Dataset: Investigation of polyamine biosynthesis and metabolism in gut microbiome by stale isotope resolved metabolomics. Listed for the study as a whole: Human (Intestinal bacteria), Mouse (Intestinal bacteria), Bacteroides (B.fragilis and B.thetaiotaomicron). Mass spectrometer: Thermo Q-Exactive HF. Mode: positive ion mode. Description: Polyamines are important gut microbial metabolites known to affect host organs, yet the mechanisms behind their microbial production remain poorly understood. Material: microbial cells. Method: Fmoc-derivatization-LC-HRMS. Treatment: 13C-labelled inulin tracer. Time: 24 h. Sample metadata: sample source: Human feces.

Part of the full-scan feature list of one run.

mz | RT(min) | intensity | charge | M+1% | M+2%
149.0447 | 5.00 | 1.2e6 | - | - | -
132.1017 | 5.00 | 6.7e5 | - | - | -
149.9773 | 5.01 | 6.5e5 | - | - | -
218.2111 | 5.02 | 1.5e6 | 1 | 13 | -
120.0237 | 5.02 | 8.2e5 | - | - | -
130.1227 | 5.02 | 5.0e5 | - | - | -
88.0761 | 5.02 | 5.1e5 | - | - | -
135.1166 | 5.03 | 1.1e6 | - | - | -
136.0214 | 5.04 | 1.6e6 | - | - | -
563.8234 | 5.04 | 1.3e6 | - | - | -
234.2059 | 5.04 | 6.7e5 | 1 | 15 | -
243.0872 | 5.05 | 1.6e6 | - | - | -
91.0394 | 5.06 | 1.7e6 | - | - | -
102.1280 | 5.07 | 1.4e6 | - | - | -
650.8493 | 5.07 | 5.3e5 | 2 | 60 | -
295.9025 | 5.07 | 7.0e5 | - | - | -
130.1544 | 5.07 | 6.6e5 | - | - | -
445.2439 | 5.08 | 3.0e6 | 2 | 55 | -
136.0214 | 5.09 | 1.8e6 | - | - | -
889.4800 | 5.09 | 7.8e5 | 1 | 60 | 18
552.3748 | 5.09 | 7.6e5 | - | - | -
107.0705 | 5.09 | 6.9e5 | - | - | -
430.3309 | 5.10 | 2.8e6 | 1 | 31 | 4
130.1543 | 5.10 | 7.4e5 | - | - | -
448.3413 | 5.11 | 2.0e6 | 1 | 31 | -
481.7521 | 5.11 | 2.6e6 | 2 | 54 | -
163.1326 | 5.12 | 2.4e6 | 1 | 11 | -
139.1115 | 5.12 | 1.5e6 | - | - | -
143.1428 | 5.12 | 8.6e5 | - | - | -
97.1015 | 5.13 | 6.1e5 | - | - | -
81.0704 | 5.14 | 2.4e6 | - | - | -
215.1573 | 5.14 | 1.5e6 | - | - | -
83.0860 | 5.14 | 6.4e5 | - | - | -
247.1436 | 5.14 | 5.7e5 | 1 | 18 | -
146.0599 | 5.14 | 1.0e6 | - | - | -
125.0961 | 5.15 | 5.7e5 | 1 | 13 | -
130.1548 | 5.15 | 6.7e5 | - | - | -
91.0394 | 5.16 | 1.6e6 | - | - | -
149.0447 | 5.16 | 6.2e5 | - | - | -
97.0651 | 5.16 | 6.1e5 | - | - | -
143.1065 | 5.16 | 5.2e5 | - | - | -
136.0214 | 5.17 | 1.8e6 | - | - | -
136.0214 | 5.21 | 1.7e6 | - | - | -
80.0500 | 5.21 | 1.2e6 | - | - | -
139.1116 | 5.21 | 1.6e6 | - | - | -
79.0548 | 5.22 | 1.9e6 | - | - | -
81.0704 | 5.23 | 2.3e6 | - | - | -
91.0394 | 5.23 | 1.7e6 | - | - | -
101.0964 | 5.23 | 1.6e6 | - | - | -
83.0860 | 5.23 | 6.0e5 | - | - | -
88.1125 | 5.24 | 7.7e5 | - | - | -
149.0447 | 5.25 | 6.0e5 | - | - | -
295.1285 | 5.27 | 1.5e6 | 1 | 16 | -
104.0499 | 5.27 | 1.4e6 | - | - | -
91.0394 | 5.27 | 1.7e6 | - | - | -
83.0860 | 5.28 | 6.5e5 | 1 | 5 | -
135.1166 | 5.29 | 1.1e6 | - | - | -
149.0447 | 5.29 | 6.5e5 | - | - | -
81.0704 | 5.29 | 2.2e6 | - | - | -
136.0214 | 5.29 | 1.7e6 | - | - | -
102.1280 | 5.31 | 1.4e6 | - | - | -
81.0704 | 5.32 | 2.2e6 | - | - | -
149.0447 | 5.32 | 5.4e5 | - | - | -
355.1645 | 5.33 | 2.5e6 | 1 | 22 | 3
139.1115 | 5.33 | 1.5e6 | - | - | -
280.1620 | 5.34 | 7.4e5 | - | - | -
129.1274 | 5.34 | 9.1e5 | - | - | -
127.1118 | 5.34 | 8.0e5 | - | - | -
87.0445 | 5.34 | 6.7e5 | - | - | -
101.0964 | 5.37 | 1.6e6 | - | - | -
80.0500 | 5.37 | 1.2e6 | - | - | -
88.1125 | 5.38 | 7.9e5 | - | - | -
430.3308 | 5.38 | 5.9e5 | 1 | 30 | -
319.1283 | 5.38 | 5.1e5 | 1 | 18 | -
101.0964 | 5.39 | 1.4e6 | - | - | -
118.0652 | 5.41 | 7.8e5 | - | - | -
331.2043 | 5.42 | 8.0e5 | 1 | 21 | -
136.0214 | 5.42 | 1.8e6 | - | - | -
369.1802 | 5.43 | 3.2e6 | 1 | 27 | 5
198.1486 | 5.43 | 6.9e5 | 1 | 11 | -
81.0704 | 5.45 | 2.2e6 | - | - | -
130.1543 | 5.45 | 9.1e5 | 1 | 5 | -
149.0447 | 5.45 | 5.0e5 | - | - | -
83.0860 | 5.46 | 6.0e5 | - | - | -
136.0214 | 5.46 | 1.8e6 | - | - | -
91.0394 | 5.46 | 1.7e6 | - | - | -
139.1116 | 5.46 | 1.6e6 | - | - | -
79.0548 | 5.47 | 1.8e6 | - | - | -
369.0898 | 5.47 | 1.1e6 | 1 | 21 | 3
488.2288 | 5.48 | 1.3e6 | 1 | 32 | -
130.1544 | 5.49 | 8.5e5 | - | - | -
101.0965 | 5.50 | 1.4e6 | - | - | -
81.0704 | 5.50 | 2.2e6 | - | - | -
149.0447 | 5.53 | 5.7e5 | - | - | -
227.0337 | 5.54 | 5.2e5 | 1 | 19 | -
136.0214 | 5.55 | 1.8e6 | - | - | -
88.1125 | 5.55 | 8.9e5 | - | - | -
130.1548 | 5.55 | 7.2e5 | - | - | -
121.0648 | 5.55 | 5.4e5 | - | - | -
81.0704 | 5.55 | 2.2e6 | - | - | -
87.0809 | 5.56 | 8.0e5 | - | - | -
144.1381 | 5.56 | 6.2e5 | - | - | -
397.2113 | 5.58 | 2.6e6 | 1 | 27 | -
311.1748 | 5.58 | 1.3e6 | 1 | 27 | -
427.2132 | 5.59 | 6.7e5 | - | - | -
102.1280 | 5.59 | 1.4e6 | - | - | -
428.2165 | 5.59 | 1.2e6 | 1 | 26 | 10
317.2218 | 5.59 | 1.0e6 | 1 | 26 | -
80.0500 | 5.60 | 1.2e6 | - | - | -
130.1540 | 5.61 | 9.4e5 | - | - | -
149.0447 | 5.62 | 5.9e5 | - | - | -
88.0761 | 5.62 | 5.3e5 | - | - | -
116.0527 | 5.62 | 1.8e6 | 1 | 2 | -
81.0704 | 5.63 | 2.2e6 | - | - | -
139.1116 | 5.63 | 1.6e6 | - | - | -
109.1013 | 5.64 | 5.5e5 | - | - | -
149.0447 | 5.65 | 5.6e5 | - | - | -
340.1650 | 5.66 | 1.2e6 | 1 | 25 | -
456.2123 | 5.66 | 9.1e5 | 1 | 28 | 8
101.0965 | 5.67 | 1.3e6 | - | - | -
83.0860 | 5.67 | 6.3e5 | - | - | -
102.1280 | 5.70 | 1.4e6 | - | - | -
470.2280 | 5.70 | 1.4e6 | 1 | 28 | 5
80.0500 | 5.70 | 1.2e6 | - | - | -
152.0163 | 5.70 | 5.3e5 | - | - | -
91.0394 | 5.70 | 1.8e6 | - | - | -
102.1280 | 5.72 | 1.5e6 | - | - | -
149.9773 | 5.72 | 7.0e5 | - | - | -
88.1125 | 5.73 | 9.4e5 | - | - | -
81.0704 | 5.73 | 2.3e6 | - | - | -
135.1166 | 5.73 | 1.2e6 | - | - | -
360.1813 | 5.74 | 2.9e6 | 1 | 14 | 3
114.0916 | 5.74 | 2.5e6 | - | - | -
377.1465 | 5.74 | 1.1e6 | - | - | -
440.2174 | 5.74 | 9.3e5 | - | - | -
178.0771 | 5.74 | 5.6e5 | - | - | -
498.2230 | 5.74 | 8.0e5 | 1 | 31 | 5
136.0214 | 5.75 | 1.8e6 | - | - | -
79.0548 | 5.76 | 1.9e6 | - | - | -
108.0527 | 5.76 | 1.0e6 | - | - | -
130.1545 | 5.76 | 9.2e5 | - | - | -
280.1362 | 5.76 | 7.2e5 | 1 | 23 | -
89.0602 | 5.76 | 2.9e6 | - | - | -
325.1905 | 5.77 | 6.2e5 | 1 | 28 | -
372.2011 | 5.77 | 6.6e5 | 1 | 22 | -
83.0860 | 5.77 | 6.3e5 | - | - | -
135.0803 | 5.77 | 5.7e5 | - | - | -
81.0704 | 5.78 | 2.4e6 | - | - | -
115.1119 | 5.78 | 1.1e6 | - | - | -
150.0265 | 5.78 | 1.0e6 | - | - | -
149.0447 | 5.78 | 6.5e5 | - | - | -
87.0809 | 5.79 | 8.4e5 | - | - | -
466.2331 | 5.80 | 2.7e6 | - | - | -
130.1542 | 5.80 | 9.1e5 | - | - | -
101.0965 | 5.81 | 1.2e6 | - | - | -
108.0527 | 5.81 | 1.0e6 | - | - | -
137.1323 | 5.81 | 9.6e5 | - | - | -
467.2366 | 5.81 | 7.9e5 | - | - | -
91.0394 | 5.82 | 1.7e6 | - | - | -
195.0802 | 5.82 | 1.9e6 | 1 | 14 | -
184.1150 | 5.82 | 1.2e6 | 1 | 13 | -
310.1068 | 5.83 | 5.2e5 | 1 | 23 | -
81.0704 | 5.84 | 2.4e6 | - | - | -
165.0697 | 5.84 | 1.4e6 | 1 | 15 | -
115.1118 | 5.84 | 1.1e6 | - | - | -
130.1540 | 5.84 | 8.7e5 | - | - | -
193.0646 | 5.84 | 5.2e5 | 1 | 22 | -
124.1121 | 5.85 | 1.1e6 | 1 | 8 | -
139.1115 | 5.85 | 1.5e6 | - | - | -
80.0500 | 5.85 | 1.3e6 | - | - | -
88.1125 | 5.85 | 8.7e5 | - | - | -
192.1017 | 5.85 | 6.1e5 | - | - | -
102.1280 | 5.86 | 1.4e6 | - | - | -
441.2013 | 5.86 | 6.4e5 | 1 | 27 | 14
79.0548 | 5.87 | 1.8e6 | - | - | -
91.0394 | 5.88 | 1.7e6 | 1 | 6 | -
101.0965 | 5.88 | 1.5e6 | - | - | -
135.1166 | 5.88 | 1.2e6 | - | - | -
468.2487 | 5.89 | 2.7e6 | 1 | 26 | -
136.0214 | 5.89 | 2.0e6 | - | - | -
178.0771 | 5.90 | 6.7e5 | - | - | -
81.0704 | 5.92 | 2.2e6 | - | - | -
373.1936 | 5.92 | 1.1e6 | - | - | -
374.1968 | 5.92 | 9.3e5 | 1 | 28 | -
121.1012 | 5.92 | 7.6e5 | - | - | -
118.0863 | 5.92 | 7.3e5 | - | - | -
136.0214 | 5.93 | 1.7e6 | - | - | -
391.1620 | 5.93 | 1.4e6 | 1 | 24 | -
130.1544 | 5.93 | 8.3e5 | - | - | -
149.0447 | 5.93 | 6.1e5 | - | - | -
407.1360 | 5.93 | 5.1e5 | - | - | -
246.2423 | 5.93 | 2.0e6 | - | - | -
91.0395 | 5.94 | 1.5e6 | - | - | -
208.1329 | 5.94 | 5.7e5 | 1 | 18 | -
81.0704 | 5.96 | 2.3e6 | - | - | -
130.1539 | 5.96 | 9.1e5 | - | - | -
87.0445 | 5.96 | 6.3e5 | - | - | -
102.1280 | 5.97 | 1.4e6 | - | - | -
202.2162 | 5.97 | 1.2e6 | 1 | 16 | -
129.1274 | 5.97 | 8.2e5 | - | - | -
115.1118 | 5.97 | 1.1e6 | - | - | -
91.0394 | 5.98 | 1.7e6 | - | - | -
611.3064 | 5.98 | 6.3e5 | 1 | 32 | -
108.0527 | 5.98 | 1.1e6 | - | - | -
149.0447 | 5.98 | 5.7e5 | - | - | -
101.0964 | 5.99 | 1.8e6 | - | - | -
102.1280 | 6.00 | 1.4e6 | - | - | -
378.1441 | 6.00 | 6.3e5 | 1 | 24 | -
195.0802 | 6.01 | 2.9e6 | 1 | 18 | -
290.2685 | 6.01 | 9.2e5 | - | - | -
139.1115 | 6.01 | 1.6e6 | - | - | -
97.0651 | 6.01 | 5.4e5 | - | - | -
238.0858 | 6.02 | 2.0e6 | - | - | -
113.0962 | 6.02 | 6.2e5 | 1 | 5 | -
130.1540 | 6.03 | 1.0e6 | - | - | -
89.0601 | 6.04 | 3.0e6 | - | - | -
212.1641 | 6.04 | 1.2e6 | 1 | 15 | -
81.0704 | 6.05 | 2.3e6 | - | - | -
101.0963 | 6.05 | 1.6e6 | - | - | -
136.0214 | 6.06 | 1.7e6 | - | - | -
482.2642 | 6.06 | 1.7e6 | 1 | 29 | -
139.1115 | 6.06 | 1.5e6 | - | - | -
224.1277 | 6.06 | 7.9e5 | - | - | -
143.0393 | 6.06 | 5.2e5 | - | - | -
88.1125 | 6.07 | 1.0e6 | - | - | -
91.0395 | 6.08 | 1.5e6 | - | - | -
130.1544 | 6.08 | 9.2e5 | - | - | -
149.0447 | 6.08 | 5.9e5 | - | - | -
101.0964 | 6.09 | 1.4e6 | - | - | -
136.0214 | 6.09 | 1.7e6 | - | - | -
89.0601 | 6.10 | 3.1e6 | - | - | -
123.1169 | 6.11 | 6.4e5 | - | - | -
151.1116 | 6.11 | 6.1e5 | - | - | -
88.1125 | 6.12 | 1.1e6 | - | - | -
149.0447 | 6.12 | 5.3e5 | - | - | -
114.0915 | 6.12 | 2.9e6 | - | - | -
102.1280 | 6.12 | 1.4e6 | - | - | -
139.1116 | 6.13 | 1.6e6 | - | - | -
133.1010 | 6.13 | 6.4e5 | - | - | -
130.1541 | 6.16 | 1.0e6 | - | - | -
325.2481 | 6.16 | 1.1e6 | 1 | 19 | -
216.1955 | 6.16 | 8.4e5 | 1 | 15 | -
493.7195 | 6.16 | 5.7e5 | 2 | 57 | -
139.1116 | 6.17 | 1.6e6 | - | - | -
102.1280 | 6.17 | 1.4e6 | - | - | -
80.0500 | 6.17 | 1.3e6 | - | - | -
88.1125 | 6.18 | 1.1e6 | - | - | -
257.2219 | 6.18 | 5.0e5 | - | - | -
87.0445 | 6.19 | 6.0e5 | - | - | -
104.0497 | 6.20 | 3.1e6 | - | - | -
211.0750 | 6.20 | 9.8e5 | 1 | 14 | -
80.0500 | 6.21 | 1.3e6 | - | - | -
88.1125 | 6.21 | 9.8e5 | - | - | -
136.0214 | 6.22 | 2.1e6 | - | - | -
104.0497 | 6.22 | 2.8e6 | - | - | -
150.0265 | 6.22 | 1.1e6 | 1 | 9 | -
91.0394 | 6.24 | 1.7e6 | - | - | -
149.0447 | 6.25 | 5.8e5 | - | - | -
102.1280 | 6.25 | 1.3e6 | - | - | -
136.0214 | 6.26 | 2.1e6 | - | - | -
130.1545 | 6.26 | 1.0e6 | - | - | -
120.0237 | 6.26 | 5.1e5 | - | - | -
119.0856 | 6.27 | 9.4e5 | - | - | -
136.0214 | 6.28 | 2.2e6 | - | - | -
130.1542 | 6.28 | 1.0e6 | - | - | -
102.1280 | 6.29 | 1.5e6 | - | - | -
242.2838 | 6.29 | 9.9e5 | - | - | -
147.0803 | 6.29 | 6.0e5 | - | - | -
153.1272 | 6.30 | 3.2e6 | - | - | -
119.0856 | 6.30 | 1.4e6 | - | - | -
419.1087 | 6.30 | 6.9e5 | - | - | -
136.0214 | 6.32 | 1.9e6 | - | - | -
139.1116 | 6.32 | 1.5e6 | - | - | -
460.1919 | 6.33 | 6.8e5 | - | - | -
104.0497 | 6.34 | 2.5e6 | - | - | -
91.0394 | 6.34 | 1.6e6 | - | - | -
130.1547 | 6.34 | 1.0e6 | - | - | -
79.0549 | 6.38 | 1.6e6 | - | - | -
139.1115 | 6.38 | 1.6e6 | - | - | -
130.1539 | 6.39 | 1.0e6 | 1 | 6 | -
91.0394 | 6.40 | 1.6e6 | - | - | -
81.0704 | 6.40 | 2.3e6 | - | - | -
89.0601 | 6.41 | 3.0e6 | - | - | -
81.0705 | 6.42 | 2.0e6 | - | - | -
79.0548 | 6.42 | 1.8e6 | - | - | -
130.1542 | 6.44 | 1.1e6 | - | - | -
441.1406 | 6.44 | 6.4e5 | - | - | -
149.0447 | 6.45 | 6.6e5 | - | - | -
89.0601 | 6.45 | 3.0e6 | - | - | -
87.0809 | 6.45 | 8.4e5 | 1 | 7 | -
102.1280 | 6.46 | 1.6e6 | - | - | -
116.0527 | 6.46 | 1.8e6 | - | - | -
79.0548 | 6.46 | 1.7e6 | - | - | -
139.1116 | 6.46 | 1.6e6 | - | - | -
439.1340 | 6.46 | 1.2e6 | - | - | -
149.9773 | 6.46 | 7.2e5 | - | - | -
83.0860 | 6.46 | 6.5e5 | - | - | -
101.0964 | 6.47 | 1.4e6 | - | - | -
440.1372 | 6.47 | 1.0e6 | - | - | -
80.0500 | 6.48 | 1.3e6 | - | - | -
88.1125 | 6.48 | 1.1e6 | - | - | -
211.1839 | 6.48 | 7.5e5 | 3 | 44 | -
316.2722 | 6.48 | 1.9e6 | 2 | 37 | -
183.9883 | 6.49 | 6.7e5 | - | - | -
139.1115 | 6.50 | 1.6e6 | - | - | -
167.9934 | 6.50 | 1.0e6 | 1 | 9 | -
260.2097 | 6.50 | 6.4e5 | - | - | -
81.0704 | 6.50 | 2.2e6 | - | - | -
101.0964 | 6.51 | 1.4e6 | - | - | -
432.1105 | 6.52 | 7.1e5 | 1 | 23 | -
183.0803 | 6.52 | 5.2e5 | 1 | 21 | -
136.0213 | 6.53 | 1.8e6 | - | - | -
102.0916 | 6.53 | 8.1e5 | - | - | -
91.0394 | 6.54 | 1.5e6 | - | - | -
130.1543 | 6.54 | 1.1e6 | - | - | -
102.1280 | 6.54 | 1.6e6 | 1 | 10 | -
149.0447 | 6.54 | 5.7e5 | - | - | -
79.0548 | 6.55 | 1.5e6 | - | - | -
81.0704 | 6.56 | 2.1e6 | - | - | -
87.0445 | 6.56 | 6.1e5 | - | - | -
139.1115 | 6.56 | 1.5e6 | - | - | -
166.1224 | 6.56 | 7.7e5 | - | - | -
95.0859 | 6.56 | 6.6e5 | - | - | -
88.1125 | 6.57 | 1.2e6 | - | - | -
130.1542 | 6.57 | 1.2e6 | - | - | -
89.0601 | 6.58 | 3.0e6 | - | - | -
136.0214 | 6.59 | 1.9e6 | - | - | -
102.1280 | 6.60 | 1.5e6 | - | - | -
101.0964 | 6.60 | 1.5e6 | - | - | -
89.0601 | 6.61 | 3.0e6 | - | - | -
81.0704 | 6.61 | 2.2e6 | - | - | -
465.2126 | 6.61 | 1.3e6 | - | - | -
85.0653 | 6.61 | 8.3e5 | - | - | -
198.1850 | 6.61 | 5.1e5 | - | - | -
443.2282 | 6.62 | 1.0e6 | 1 | 29 | -
527.0427 | 6.62 | 1.0e6 | 1 | 25 | -
244.1903 | 6.62 | 3.1e6 | 1 | 14 | -
139.1115 | 6.62 | 1.6e6 | - | - | -
195.0802 | 6.62 | 7.7e5 | - | - | -
420.1522 | 6.64 | 1.7e6 | 1 | 25 | 5
102.1280 | 6.64 | 1.6e6 | - | - | -
381.1438 | 6.64 | 1.2e6 | 1 | 27 | -
91.0394 | 6.64 | 1.6e6 | - | - | -
202.0816 | 6.64 | 1.1e6 | 1 | 10 | -
159.0762 | 6.64 | 1.1e6 | - | - | -
130.0499 | 6.64 | 9.6e5 | - | - | -
176.1027 | 6.64 | 7.9e5 | - | - | -
114.0915 | 6.65 | 2.9e6 | - | - | -
136.0214 | 6.65 | 1.9e6 | - | - | -
400.1767 | 6.65 | 1.1e6 | - | - | -
414.2014 | 6.65 | 6.3e5 | 1 | 25 | -
391.1268 | 6.66 | 6.7e5 | 1 | 34 | -
459.1578 | 6.66 | 6.2e5 | 1 | 30 | -
191.0660 | 6.66 | 5.1e5 | - | - | -
147.0762 | 6.66 | 3.0e6 | 1 | 5 | -
130.0499 | 6.66 | 1.4e6 | - | - | -
178.0772 | 6.66 | 6.4e5 | - | - | -
88.0761 | 6.66 | 5.8e5 | - | - | -
355.1282 | 6.67 | 1.4e6 | 1 | 27 | -
118.0863 | 6.67 | 7.5e5 | - | - | -
256.2112 | 6.68 | 1.1e6 | - | - | -
239.2041 | 6.68 | 8.4e5 | - | - | -
238.2007 | 6.68 | 1.4e6 | - | - | -
237.1974 | 6.68 | 9.0e5 | - | - | -
785.2834 | 6.68 | 7.5e5 | - | - | -
195.1378 | 6.68 | 5.1e5 | - | - | -
104.0497 | 6.69 | 2.9e6 | - | - | -
207.1411 | 6.69 | 1.5e6 | - | - | -
101.0964 | 6.69 | 1.5e6 | - | - | -
385.1210 | 6.69 | 1.1e6 | 1 | 25 | -
240.2074 | 6.69 | 1.1e6 | 1 | 26 | 11
129.1274 | 6.69 | 8.6e5 | - | - | -
236.1940 | 6.69 | 8.6e5 | - | - | -
258.2180 | 6.69 | 8.1e5 | 1 | 22 | 7
255.2079 | 6.69 | 6.9e5 | - | - | -
257.2146 | 6.69 | 6.5e5 | - | - | -
231.1773 | 6.69 | 5.7e5 | - | - | -
216.1591 | 6.69 | 1.2e6 | - | - | -
85.0653 | 6.69 | 9.6e5 | - | - | -
254.2045 | 6.69 | 5.7e5 | - | - | -
434.1818 | 6.70 | 1.4e6 | - | - | -
411.1057 | 6.70 | 7.8e5 | - | - | -
149.0447 | 6.70 | 5.7e5 | - | - | -
595.2388 | 6.70 | 5.7e5 | 1 | 38 | -
242.1131 | 6.70 | 5.2e5 | - | - | -
104.0497 | 6.71 | 3.1e6 | - | - | -
192.0322 | 6.71 | 1.9e6 | 1 | 8 | 3
426.0765 | 6.71 | 1.0e6 | 1 | 23 | 11
79.0548 | 6.72 | 1.9e6 | - | - | -
149.0263 | 6.72 | 1.5e6 | 1 | 5 | -
438.2016 | 6.72 | 1.1e6 | - | - | -
108.0527 | 6.72 | 1.0e6 | - | - | -
775.2338 | 6.72 | 7.9e5 | 1 | 49 | -
89.0601 | 6.72 | 3.1e6 | - | - | -
136.0214 | 6.72 | 1.7e6 | - | - | -
324.1224 | 6.72 | 1.1e6 | 1 | 23 | -
168.0488 | 6.72 | 5.4e5 | - | - | -
91.0394 | 6.73 | 1.7e6 | - | - | -
139.1115 | 6.73 | 1.5e6 | - | - | -
275.2577 | 6.73 | 5.1e5 | - | - | -
